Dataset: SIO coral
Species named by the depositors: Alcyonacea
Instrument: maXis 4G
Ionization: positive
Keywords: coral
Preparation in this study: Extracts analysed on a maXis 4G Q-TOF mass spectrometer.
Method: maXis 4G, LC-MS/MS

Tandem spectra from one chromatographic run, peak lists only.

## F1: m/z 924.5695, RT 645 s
924.5681 29
923.0156 11
922.0096 30
921.8055 2
921.5205 2
789.9948 4
677.9836 2
663.2743 3
647.2654 7
647.1699 2
646.4636 1
646.2705 14
645.2682 41
645.1837 2
645.0945 2
616.2598 2
615.2519 6
614.2452 14
613.2426 29
585.2363 1
583.2168 1
582.2203 3
581.2110 4
570.2561 1
565.9646 1
553.2131 2
540.2314 1
539.2350 9
539.1674 2
538.2274 32
537.2263 100
537.1021 2
530.7522 1
509.2168 1
487.3012 1
175.1472 2

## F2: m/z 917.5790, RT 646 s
917.5836 89
914.6486 11
914.5649 12
913.5657 12
857.5638 10
856.6098 15
789.9869 14
775.5287 10
645.2660 19
641.2811 12
640.2948 21
639.2747 85
638.2779 11
622.2805 12
613.2365 21
581.2702 32
580.2612 58
579.2602 100
579.2013 15
575.2245 10
567.1642 12
566.2433 27
565.2419 34
563.2144 9
553.2772 25
537.2245 41
521.2524 26
503.2428 30
480.2532 14
479.2409 10
465.2283 10
463.2595 12
401.2522 11
332.1995 11
315.1743 9
296.1400 12

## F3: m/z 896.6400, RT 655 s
871.5671 1
870.5589 3
869.5530 11
841.5595 2
624.2801 2
623.5059 1
623.4173 1
623.2845 40
623.0948 2
622.2791 16
605.2940 1
592.2627 5
591.2582 100
591.0773 1
590.2457 5
575.2700 3
564.2869 1
563.2656 8
563.1899 2
559.2360 7
558.2255 1
555.3652 2
549.2518 1
531.2367 8
515.2493 2
503.2412 2
482.3201 2
261.1703 2
219.1566 2
203.1254 3
175.1332 2
161.1171 1
157.0945 2
143.1084 2
117.0993 2

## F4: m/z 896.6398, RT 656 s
896.6273 4
870.5695 2
869.5557 19
841.5632 2
674.1740 2
665.4694 1
623.2843 40
623.2014 2
622.2784 15
605.2759 2
593.2579 2
592.2591 6
591.3738 2
591.2592 100
590.2576 4
575.2634 2
563.2645 7
561.2546 2
559.2364 5
531.2381 5
515.2508 2
513.2272 3
425.3505 2
319.2177 2
287.1886 2
261.1667 2
203.1250 7
175.1380 4
158.1244 2
157.1136 2
145.0870 3
115.0749 1

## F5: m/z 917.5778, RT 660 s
917.5790 99
886.5577 8
885.5505 9
858.5611 5
843.5532 4
800.5535 6
799.5475 8
641.2804 8
640.2838 30
639.2797 86
638.2628 5
609.2592 5
608.2584 15
607.2532 42
606.2451 14
582.2762 4
581.2638 12
580.2651 51
579.2587 100
567.2490 6
566.2452 16
565.2437 45
553.2763 14
552.2731 40
551.2662 4
547.2307 6
534.2250 4
523.2529 4
522.2543 9
521.2529 19
520.2460 5
504.2434 10
503.2418 31
480.2518 10
477.2585 4
465.2260 5

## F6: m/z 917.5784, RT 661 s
917.5765 100
887.5564 3
886.5541 9
885.5525 13
858.5652 3
844.5426 5
843.5361 5
800.5541 5
799.5495 7
641.2875 5
640.2829 26
639.2791 57
609.2592 5
608.2561 17
607.2526 35
606.2449 15
581.2660 10
580.2624 39
579.2589 75
566.2468 17
565.2435 31
564.2317 3
553.2759 11
552.2729 24
548.2365 4
547.2347 9
537.2254 3
522.2538 7
521.2505 14
520.2418 7
504.2493 5
503.2408 22
481.2497 3
480.2493 11
478.2643 3
465.2261 5

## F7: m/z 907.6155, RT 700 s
905.5759 31
904.5666 82
904.4544 6
903.5659 100
902.5751 6
887.5532 7
886.5599 30
871.5606 7
800.5674 7
627.2730 16
626.2690 31
625.2657 58
624.2860 17
623.2772 8
608.2638 5
607.2547 13
594.2723 6
593.3362 7
593.2690 17
592.2628 22
591.2694 8
582.2672 5
581.2761 14
580.1769 6
566.2480 10
565.2408 14
561.2193 7
539.2664 14
538.2570 25
532.2425 6
513.3310 6
503.2390 8
475.2961 7
371.2396 7
321.2325 7
157.1216 7

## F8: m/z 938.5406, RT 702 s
938.5431 21
883.5316 4
880.5443 3
661.2446 4
660.2560 7
631.2205 5
630.2281 12
629.2269 13
604.2360 9
603.2283 24
602.2319 50
601.5035 5
601.2277 100
576.2513 6
574.2465 6
573.2416 6
569.2009 6
568.1915 6
567.2150 5
559.2330 4
556.1814 9
555.1877 18
544.2291 6
543.2328 8
527.2144 6
526.2178 7
525.2123 10
173.1158 5

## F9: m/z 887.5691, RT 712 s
887.5668 90
870.5583 3
869.5548 3
611.2730 4
610.2736 18
609.2697 47
608.2629 17
593.2650 7
592.2628 45
591.2595 100
590.2493 3
577.2423 1
561.2365 2
560.2353 9
559.2344 22
558.2235 1
551.2554 3
550.2519 6
549.2480 19
548.2402 7
541.2231 2
536.2403 2
535.2350 1
533.2437 2
532.2416 13
531.2385 25
521.2518 3
516.2456 2
515.2426 3
513.2270 2
504.2480 2
503.2421 5
486.2005 1
477.2278 1
476.2560 1
459.2169 2

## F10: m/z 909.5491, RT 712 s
909.5512 100
649.9200 5
633.2553 13
632.2576 33
631.2504 69
631.1551 7
614.2409 6
613.2396 32
600.2382 9
599.2216 9
589.2664 6
588.2620 27
587.2609 39
583.2122 6
582.2202 29
581.2150 37
572.2316 8
571.2409 15
570.2485 6
558.2144 5
557.2305 6
556.2393 18
555.2360 76
540.2587 5
539.2347 5
538.2267 30
537.2243 88
533.2503 5
528.2347 7
527.2601 5
515.2300 5
513.2209 13
511.2415 23
509.2458 6
500.2188 5
483.2068 6

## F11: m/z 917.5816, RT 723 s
917.5797 68
885.5544 7
858.5622 3
857.5569 6
832.5763 4
831.5714 10
830.5724 6
799.5521 3
773.5179 3
755.8179 3
640.2899 10
639.2824 30
621.2688 5
611.2831 4
608.2577 7
607.2549 18
606.2460 8
580.2697 11
579.2555 23
566.2036 4
565.2484 5
563.2338 3
554.2738 8
553.2759 18
552.2708 67
552.2017 6
551.2654 100
547.2344 11
504.2457 5
503.2437 7
480.2439 3
479.2407 3
478.2536 4
433.2245 3
289.2147 4
160.1044 3

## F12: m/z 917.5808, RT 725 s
917.5820 76
885.5626 5
858.5696 3
832.5569 5
831.5734 10
830.5751 7
799.5491 5
659.2901 4
641.2925 5
640.2845 20
639.2831 30
639.2264 4
608.2585 5
607.2548 17
606.2490 7
591.2640 5
581.2650 5
580.2628 7
579.2615 15
566.2502 3
565.2455 7
554.2772 4
553.2736 23
552.2702 74
551.2662 100
551.1962 3
550.2581 5
547.2329 4
522.2560 3
520.2479 5
504.2442 4
503.2477 7
480.2504 6
479.2393 8
477.2542 4
405.2605 3
